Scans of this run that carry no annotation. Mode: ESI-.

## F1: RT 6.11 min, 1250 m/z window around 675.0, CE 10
Peak m/z  Rel. Int.
78.96  18.29
96.97  20.43
99.93  85.40
112.99  53.76
116.93  36.18
118.94  38.43
130.97  60.40
136.95  42.11
138.95  45.24
140.95  21.53
146.97  40.55
147.90  23.40
174.96  100.00
178.91  23.66
184.95  17.98
196.92  22.52
198.92  29.64
207.87  27.47
214.93  21.18
216.93  33.20
225.88  35.89
243.89  48.97
274.90  17.92
292.82  25.51
303.86  17.43
304.92  28.93
368.99  21.70
558.91  33.45

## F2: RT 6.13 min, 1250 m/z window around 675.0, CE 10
Peak m/z  Rel. Int.
78.97  17.97
96.97  16.42
99.93  75.59
112.99  52.73
116.93  31.52
118.94  35.82
130.97  57.71
136.95  40.75
138.95  51.46
140.95  19.32
146.97  45.80
147.90  27.59
174.96  100.00
178.91  23.05
184.96  17.68
196.92  21.20
198.92  30.08
207.86  27.25
214.93  19.68
216.93  34.79
225.88  34.64
243.89  41.48
274.90  21.40
292.82  26.95
304.92  27.69
368.98  15.11
529.96  16.96
558.91  31.93

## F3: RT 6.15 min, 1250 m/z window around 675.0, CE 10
Peak m/z  Rel. Int.
78.96  18.46
96.97  18.35
99.93  82.08
112.99  51.27
116.93  32.57
118.94  34.89
130.97  59.77
136.95  30.05
138.95  45.63
140.95  20.58
146.97  44.19
147.90  28.15
169.00  16.27
174.96  100.00
178.91  22.74
184.96  20.51
196.92  22.27
198.92  28.44
207.87  27.51
214.93  19.15
216.93  34.69
225.88  37.77
243.89  41.75
274.90  18.64
292.82  27.08
304.92  28.66
368.99  19.21
558.91  32.52

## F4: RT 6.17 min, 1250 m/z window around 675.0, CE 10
Peak m/z  Rel. Int.
78.96  16.76
96.97  17.02
99.93  81.01
102.96  17.40
112.99  57.76
116.93  33.37
118.94  32.67
130.97  58.35
136.95  43.04
138.95  54.00
140.95  18.96
146.97  50.98
147.90  23.63
174.96  100.00
178.91  22.95
184.96  18.29
196.92  25.15
198.92  26.42
207.86  26.64
214.93  20.47
216.93  31.35
225.88  37.16
243.89  44.24
274.90  19.46
292.82  27.20
304.92  33.81
368.99  17.11
558.92  33.20

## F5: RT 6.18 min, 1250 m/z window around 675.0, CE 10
Peak m/z  Rel. Int.
96.97  19.08
99.93  83.06
112.99  55.37
116.93  38.35
118.94  35.91
130.97  60.99
136.95  41.50
138.95  52.69
140.95  20.51
146.97  44.73
147.90  25.07
168.99  17.11
174.96  100.00
178.91  26.05
184.96  18.33
196.92  28.00
198.92  28.54
207.02  25.39
207.86  28.39
214.93  19.98
216.93  29.66
225.88  32.13
243.89  47.22
274.90  17.91
292.82  25.76
304.92  27.34
558.92  30.64
709.31  18.36

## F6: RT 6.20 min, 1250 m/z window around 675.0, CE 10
Peak m/z  Rel. Int.
78.96  18.21
79.96  17.52
99.93  79.35
112.99  49.32
116.93  38.28
118.94  31.40
130.97  57.23
136.95  36.38
138.95  43.04
140.95  18.44
143.05  22.14
146.97  36.94
147.90  25.42
174.96  100.00
178.91  21.01
184.96  20.19
196.92  21.13
198.92  23.89
207.02  51.22
207.86  26.90
216.93  29.15
225.88  34.33
243.89  39.33
274.90  18.70
292.82  24.79
304.92  27.47
368.99  18.75
558.92  34.20

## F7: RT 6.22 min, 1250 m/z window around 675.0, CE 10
Peak m/z  Rel. Int.
78.96  17.97
79.96  19.52
96.97  18.64
99.93  81.69
112.99  54.00
116.93  35.23
118.94  34.99
130.97  56.64
136.95  39.58
138.95  52.10
140.95  18.82
143.06  39.82
146.97  40.67
147.90  22.55
174.96  100.00
178.91  20.97
196.92  19.45
198.92  21.91
207.02  98.49
207.86  23.82
214.93  18.18
216.93  30.08
225.88  31.49
243.89  39.21
292.82  25.46
304.92  25.34
368.99  19.49
558.91  31.25

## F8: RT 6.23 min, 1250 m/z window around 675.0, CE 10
Peak m/z  Rel. Int.
78.96  12.99
79.96  18.80
96.97  14.47
99.93  65.58
112.99  38.62
116.93  26.78
118.94  25.20
130.97  39.89
136.95  26.20
138.95  34.20
143.06  44.41
146.97  30.25
147.90  19.06
174.96  74.85
178.91  17.19
196.92  18.93
198.92  18.60
207.02  100.00
207.87  17.48
214.93  13.22
216.93  21.62
225.87  22.38
243.89  28.17
274.90  13.57
292.82  19.67
304.92  18.85
368.99  14.33
558.91  23.13

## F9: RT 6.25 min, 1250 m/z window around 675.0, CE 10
Peak m/z  Rel. Int.
78.97  12.59
79.96  15.81
99.93  54.98
112.99  34.20
116.93  22.61
118.94  21.58
130.97  33.72
136.95  24.62
138.95  30.59
143.06  38.72
146.97  30.30
147.90  16.92
174.96  66.11
178.91  15.38
184.96  12.77
196.92  14.32
198.92  16.96
207.02  100.00
207.86  16.66
208.02  12.60
216.93  21.00
225.88  24.40
243.89  28.39
292.82  16.31
301.17  11.82
304.92  18.43
368.99  14.15
558.92  19.53

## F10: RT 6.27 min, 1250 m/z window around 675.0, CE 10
Peak m/z  Rel. Int.
78.96  14.99
79.96  18.88
96.97  14.76
99.93  60.79
112.99  41.41
116.93  27.20
118.94  25.85
130.97  40.92
136.95  27.17
138.95  34.38
143.06  39.67
146.97  30.59
147.90  19.10
174.96  77.93
178.91  16.24
196.92  16.11
198.92  18.15
207.02  100.00
207.87  19.03
214.93  14.27
216.93  26.66
225.88  24.80
243.89  31.15
274.90  15.12
292.82  20.50
304.92  21.24
368.99  13.95
558.91  21.37

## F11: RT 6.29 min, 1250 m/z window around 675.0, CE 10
Peak m/z  Rel. Int.
78.97  18.86
79.96  16.74
96.96  16.70
99.93  73.44
112.99  45.63
116.93  35.96
118.94  33.72
130.97  53.86
136.95  35.67
138.95  43.68
143.05  32.20
146.97  42.24
147.90  24.71
174.96  100.00
178.91  19.98
196.92  20.25
198.92  21.02
207.02  76.66
207.87  25.90
214.93  16.67
216.93  28.93
225.88  36.84
243.89  37.74
292.82  22.63
304.92  24.19
368.99  18.47
558.92  27.12
669.32  20.15

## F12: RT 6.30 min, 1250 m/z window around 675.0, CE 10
Peak m/z  Rel. Int.
78.96  17.30
96.97  22.11
99.93  83.35
112.99  55.91
116.93  32.20
118.94  34.72
130.97  55.66
136.95  36.28
138.95  49.95
146.97  41.99
147.90  24.94
174.96  100.00
178.91  24.85
196.92  22.36
198.92  23.35
207.02  45.97
207.87  26.73
214.93  17.71
216.93  29.13
225.88  33.57
243.89  38.84
274.90  19.91
292.82  23.38
304.92  29.42
368.99  16.72
558.92  31.10
603.34  20.53
669.32  51.12

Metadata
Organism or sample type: Homo sapiens
Acquired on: Waters Xevo-G2-S
Study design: T cells from a healthy donor were either left untransduced or transduced with a PTPRD-based CAR, then expanded for 9 days. Intracellular metabolites were profiled by untargeted LC-MS to compare the metabolism of CAR T-cells with untransduced T-cells.
Genotype: untransduced (no CAR)
Extract: 80% methanol
Material: T cells
Medium: TexMACS with IL-7, IL-15 and 3% human serum
Clinical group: healthy donor
Project: Metabolomic analysis of CAR T-cells and untransduced T-cells from healthy donor
Repository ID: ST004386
